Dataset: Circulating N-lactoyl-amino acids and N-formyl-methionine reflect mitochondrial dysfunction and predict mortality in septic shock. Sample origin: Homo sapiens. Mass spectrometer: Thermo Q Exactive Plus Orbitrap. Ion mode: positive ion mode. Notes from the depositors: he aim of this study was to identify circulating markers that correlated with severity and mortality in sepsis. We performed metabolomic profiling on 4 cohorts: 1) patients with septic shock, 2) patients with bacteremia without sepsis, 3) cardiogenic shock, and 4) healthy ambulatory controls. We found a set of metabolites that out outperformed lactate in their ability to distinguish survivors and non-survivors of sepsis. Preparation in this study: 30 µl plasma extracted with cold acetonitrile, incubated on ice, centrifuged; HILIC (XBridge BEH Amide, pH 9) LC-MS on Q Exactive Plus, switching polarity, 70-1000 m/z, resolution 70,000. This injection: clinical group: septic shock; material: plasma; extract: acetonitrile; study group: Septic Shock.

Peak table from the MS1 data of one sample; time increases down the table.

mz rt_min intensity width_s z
776.580 1.62 9.2e5 5 -
135.102 1.62 8.3e5 13 -
809.647 1.62 7.5e5 5 -
904.590 1.62 7.4e5 5 1
78.173 1.62 7.2e5 5 -
236.072 1.62 7.0e5 6 -
727.574 1.62 6.4e5 3 1
757.621 1.62 6.0e5 6 -
627.534 1.62 5.7e5 3 -
396.311 1.62 5.2e5 5 -
676.275 1.62 4.0e5 3 -
429.377 1.62 3.7e5 3 -
717.588 1.62 3.2e5 5 -
674.531 1.62 3.1e5 3 -
215.089 1.62 3.0e5 6 -
810.660 1.62 2.7e5 5 -
230.248 1.62 2.4e5 5 -
78.061 1.62 2.4e5 5 -
78.285 1.62 2.4e5 5 -
143.107 1.62 1.5e5 6 -
785.650 1.64 1.1e6 6 1
316.111 1.64 7.3e5 6 -
411.219 1.64 6.1e5 6 -
157.084 1.64 5.9e5 7 -
816.621 1.64 5.5e5 9 1
394.295 1.64 4.3e5 6 -
201.160 1.64 4.2e5 6 -
117.091 1.64 4.1e5 7 -
517.331 1.64 3.3e5 6 -
818.637 1.64 3.2e5 7 1
840.622 1.64 2.7e5 7 1
799.668 1.64 2.5e5 6 -
506.361 1.64 1.4e5 6 -
252.046 1.64 1.4e5 6 -
594.485 1.64 1.3e5 7 -
165.112 1.64 1.1e5 6 -
876.558 1.64 1.1e5 5 -
380.361 1.64 9.7e4 8 -
480.345 1.66 1.1e6 6 1
570.356 1.66 5.4e5 6 1
550.387 1.66 4.1e5 6 -
301.118 1.66 3.5e5 5 -
285.124 1.66 2.9e5 24 -
199.001 1.66 2.8e5 53 -
392.279 1.66 2.2e5 5 -
330.246 1.66 2.1e5 6 -
572.371 1.66 1.8e5 5 -
500.304 1.66 1.7e5 7 -
365.232 1.66 1.5e5 3 -
466.329 1.66 1.4e5 5 -
494.230 1.66 1.4e5 14 -
842.634 1.66 1.4e5 8 -
167.107 1.66 1.3e5 11 -
225.185 1.66 1.0e5 6 -
249.097 1.68 9.3e5 17 -
179.128 1.68 4.2e5 13 -
356.143 1.68 3.0e5 6 -
358.295 1.68 2.8e5 4 -
548.373 1.68 2.5e5 5 -
464.283 1.68 2.1e5 9 -
195.113 1.68 1.8e5 4 -
284.116 1.68 1.7e5 20 -
356.279 1.69 8.9e5 4 -
566.321 1.69 2.2e5 6 -
780.455 1.69 2.0e5 7 -
438.297 1.69 1.8e5 5 -
542.323 1.71 9.9e5 6 1
508.376 1.71 9.0e5 5 1
554.393 1.71 8.1e5 5 -
528.309 1.71 5.0e5 6 -
366.264 1.71 3.8e5 5 -
124.083 1.71 3.1e5 4 -
508.340 1.71 2.1e5 6 -
504.307 1.71 1.1e5 6 -
216.063 1.71 5.3e4 9 -
482.360 1.73 9.6e5 6 1
893.486 1.73 6.3e5 5 1
534.295 1.73 4.2e5 5 -
391.285 1.73 1.9e5 59 -
903.819 1.73 6.4e4 46 -
398.181 1.75 9.0e5 35 -
99.536 1.75 2.6e5 35 -
157.084 1.75 2.4e5 5 -
184.060 1.75 1.9e5 9 -
203.055 1.75 1.7e5 14 -
398.420 1.75 1.6e5 7 -
330.264 1.75 1.4e5 6 -
500.277 1.75 1.3e5 6 -
787.662 1.75 1.2e5 8 -
146.060 1.75 1.1e5 18 -
416.336 1.75 1.0e5 5 -
279.095 1.75 9.3e4 32 -
158.060 1.75 9.1e4 25 -
157.076 1.75 7.5e4 16 -
108.044 1.75 5.2e4 11 -
80.049 1.77 7.7e5 7 -
153.078 1.77 4.5e5 12 -
340.249 1.77 2.6e5 6 -
201.044 1.77 2.5e5 11 -
213.102 1.77 2.1e5 11 -
